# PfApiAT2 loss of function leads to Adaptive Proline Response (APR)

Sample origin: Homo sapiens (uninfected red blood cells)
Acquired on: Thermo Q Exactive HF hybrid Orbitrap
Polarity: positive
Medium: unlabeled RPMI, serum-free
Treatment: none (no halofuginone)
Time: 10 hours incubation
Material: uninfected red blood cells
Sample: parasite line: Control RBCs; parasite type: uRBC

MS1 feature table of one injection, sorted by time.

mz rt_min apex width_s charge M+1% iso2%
95.044 8.73 3.9e5 3 - - -
100.112 8.73 3.7e5 17 - - -
200.973 8.73 3.2e5 6 - - -
91.542 8.73 2.8e5 5 - - -
187.218 8.73 2.7e5 9 - - -
114.559 8.73 2.7e5 3 - - -
72.081 8.73 2.4e5 8 - - -
270.957 8.73 2.4e5 6 - - -
268.960 8.74 8.7e5 5 - - -
146.980 8.74 7.1e5 7 - - -
179.990 8.74 5.0e5 7 - - -
291.976 8.74 4.8e5 6 - - -
286.958 8.74 3.5e5 4 - - -
225.986 8.74 3.0e5 4 - - -
205.120 8.74 2.9e5 2 - - -
84.011 8.74 2.7e5 6 - - -
148.027 8.74 2.4e5 5 - - -
203.007 8.74 6.4e5 7 - - -
83.037 8.74 2.9e5 5 - - -
82.014 8.75 1.3e6 4 - - -
168.113 8.75 1.1e6 4 - - -
186.230 8.75 5.1e5 19 - - -
143.154 8.75 4.4e5 40 - - -
83.060 8.75 6.1e5 12 - - -
239.016 8.75 3.0e5 7 - - -
94.045 8.76 1.7e6 3 - - -
186.228 8.76 4.4e5 15 - - -
84.081 8.76 6.9e5 3 - - -
75.100 8.77 1.5e6 9 - - -
85.028 8.77 9.9e5 2 - - -
145.049 8.77 2.2e6 2 - - -
74.099 8.77 2.4e5 3 - - -
186.149 8.78 1.1e6 5 1 20 -
214.143 8.79 3.1e5 6 - - -
215.088 8.79 2.7e5 64 - - -
217.088 8.79 2.5e5 61 - - -
166.053 8.79 6.5e5 5 - - -
85.027 8.79 5.5e5 2 - - -
244.076 8.80 3.4e5 4 - - -
85.028 8.80 2.1e6 2 - - -
227.108 8.80 4.9e5 3 - - -
181.988 8.80 2.8e5 23 - - -
167.031 8.81 1.2e6 5 - - -
183.005 8.81 1.1e6 5 - - -
100.111 8.81 2.9e5 3 - - -
203.793 8.81 6.6e5 5 - - -
102.090 8.81 3.8e5 2 - - -
205.120 8.81 2.5e6 4 - - -
144.102 8.81 6.9e5 6 - - -
243.082 8.81 4.6e5 5 - - -
187.229 8.81 2.2e5 3 - - -
429.220 8.82 2.4e6 3 1 20 -
407.238 8.82 1.8e6 2 1 21 -
445.194 8.82 8.1e5 2 - - -
204.456 8.82 6.1e5 5 - - -
212.074 8.82 2.8e5 3 - - -
632.335 8.82 8.2e5 2 - - -
114.092 8.83 3.5e5 4 - - -
118.065 8.84 7.6e5 34 - - -
336.316 8.84 2.3e5 5 - - -
140.961 8.84 3.3e5 17 - - -
159.969 8.84 2.5e5 10 - - -
263.168 8.85 1.6e6 4 - - -
145.170 8.85 2.3e5 10 - - -
146.110 8.85 6.6e5 3 - - -
230.140 8.85 2.6e5 10 - - -
102.128 8.86 2.5e6 3 - - -
146.165 8.86 1.0e6 17 - - -
124.087 8.87 1.4e6 3 - - -
156.102 8.87 4.7e5 4 - - -
146.111 8.88 1.8e6 2 - - -
230.113 8.88 7.5e5 3 - - -
353.219 8.88 6.9e5 7 1 23 -
146.110 8.88 2.1e6 3 - - -
186.214 8.88 4.5e5 7 - - -
186.230 8.89 4.8e5 9 - - -
152.036 8.89 4.2e5 5 - - -
109.026 8.89 2.5e5 4 - - -
102.128 8.89 2.8e6 5 - - -
187.218 8.89 3.0e5 24 - - -
184.073 8.90 5.4e5 4 - - -
186.229 8.90 4.1e5 9 - - -
107.070 8.90 3.8e5 61 - - -
75.100 8.90 1.3e6 4 - - -
168.099 8.90 6.2e5 3 - - -
87.044 8.91 8.1e5 3 - - -
146.319 8.91 4.0e5 4 - - -
214.079 8.92 2.9e5 5 - - -
99.531 8.92 2.7e5 7 - - -
128.019 8.92 1.5e6 4 - - -
90.526 8.93 2.5e5 4 - - -
208.039 8.94 3.9e5 6 - - -
185.023 8.94 3.9e5 10 - - -
111.039 8.94 5.4e5 8 - - -
249.184 8.94 2.5e5 5 - - -
143.997 8.95 2.6e6 14 - - -
203.139 8.95 4.1e5 4 - - -
202.066 8.95 4.6e5 5 - - -
100.112 8.96 3.8e5 10 - - -
140.994 8.96 5.7e5 6 - - -
102.128 8.97 2.7e6 6 - - -
255.944 8.97 3.5e5 5 - - -
158.153 8.97 2.7e5 4 - - -
79.018 8.97 2.5e5 10 - - -
152.947 8.97 6.1e5 14 - - -
232.928 8.97 5.0e5 7 - - -
102.034 8.97 4.9e5 6 - - -
177.957 8.97 3.0e5 9 - - -
122.547 8.97 6.6e5 7 - - -
125.021 8.97 5.5e5 6 - - -
214.917 8.97 5.0e5 6 - - -
163.109 8.98 2.8e6 5 - - -
102.091 8.98 5.2e5 5 - - -
185.098 8.98 3.4e5 5 - - -
345.199 8.98 1.2e6 3 - - -
506.304 8.98 5.0e5 3 - - -
361.172 8.98 4.3e5 3 - - -
129.979 8.98 3.9e5 5 - - -
324.220 8.98 3.5e5 3 - - -
323.217 9.00 1.5e6 3 - - -
161.879 9.00 7.5e5 5 - - -
162.348 9.00 6.6e5 5 - - -
195.968 9.00 3.4e5 2 - - -
210.110 9.00 3.2e5 5 - - -
273.954 9.00 2.8e5 8 - - -
103.039 9.00 5.7e5 5 - - -
201.071 9.00 5.0e5 4 - - -
317.146 9.01 2.6e5 3 - - -
181.988 9.01 2.5e5 3 - - -
301.173 9.01 8.7e5 4 - - -
141.066 9.01 4.6e5 4 - - -
200.128 9.02 1.0e6 5 - - -
279.191 9.02 5.2e5 9 - - -
226.084 9.02 3.5e5 5 - - -
176.010 9.02 9.6e5 3 - - -
216.095 9.03 2.6e5 5 - - -
212.074 9.03 2.5e5 5 - - -
160.037 9.03 2.8e5 3 - - -
142.086 9.05 1.2e6 4 - - -
158.154 9.05 2.2e5 8 - - -
214.081 9.06 2.3e5 3 - - -
214.143 9.06 8.8e5 4 1 15 -
117.941 9.06 2.3e5 2 - - -
84.960 9.06 2.8e6 9 - - -
186.230 9.06 5.7e5 6 - - -
143.081 9.06 4.8e5 3 - - -
132.077 9.06 4.6e5 7 - - -
117.941 9.07 4.3e5 1 - - -
118.233 9.08 5.6e5 2 - - -
186.214 9.08 4.2e5 2 - - -
118.080 9.09 1.5e6 2 - - -
186.213 9.09 5.0e5 6 - - -
171.185 9.09 2.4e5 6 - - -
202.144 9.10 9.5e5 5 1 17 -
159.969 9.10 2.4e5 8 - - -
249.184 9.10 2.3e5 3 - - -
118.233 9.10 9.0e5 1 - - -
160.022 9.11 3.8e5 21 - - -
187.229 9.11 2.2e5 3 - - -
203.220 9.12 3.7e5 5 - - -
117.462 9.12 2.3e5 5 - - -
319.295 9.12 4.3e5 2 - - -
303.300 9.13 1.8e6 5 - - -
294.213 9.13 1.4e6 4 1 16 -
491.304 9.13 5.1e5 2 - - -
451.388 9.13 5.0e5 4 - - -
236.162 9.13 3.5e5 4 - - -
221.186 9.13 2.3e5 4 - - -
117.713 9.13 3.0e5 4 - - -
258.144 9.13 2.8e5 6 - - -
374.225 9.14 2.6e5 2 - - -
170.117 9.14 3.6e5 5 - - -
237.170 9.14 2.5e5 2 - - -
202.038 9.14 4.2e5 5 - - -
217.107 9.15 3.3e5 16 - - -
364.244 9.15 4.7e5 6 - - -
304.303 9.15 4.4e5 5 - - -
140.961 9.15 3.1e5 2 - - -
186.213 9.17 4.8e5 2 - - -
119.093 9.17 4.1e5 3 - - -
171.185 9.17 2.7e5 2 - - -
118.070 9.17 3.4e5 2 - - -
214.098 9.18 2.6e5 10 - - -
149.128 9.18 2.3e5 2 - - -
145.170 9.18 2.3e5 12 - - -
118.122 9.18 3.4e5 3 - - -
265.177 9.19 8.2e5 9 1 17 -
132.077 9.20 4.0e5 11 - - -
206.140 9.20 2.3e5 6 - - -
274.103 9.21 4.6e5 5 - - -
165.113 9.21 2.6e5 9 - - -
190.107 9.22 2.6e5 4 - - -
163.133 9.23 1.7e6 115 - - -
144.982 9.23 1.0e6 7 - - -
123.081 9.23 2.7e5 19 - - -
208.039 9.24 3.6e5 5 - - -
208.094 9.24 3.0e5 4 - - -
245.160 9.24 2.4e5 4 - - -
146.165 9.25 1.5e6 10 1 9 -
375.223 9.25 8.8e5 6 1 17 -
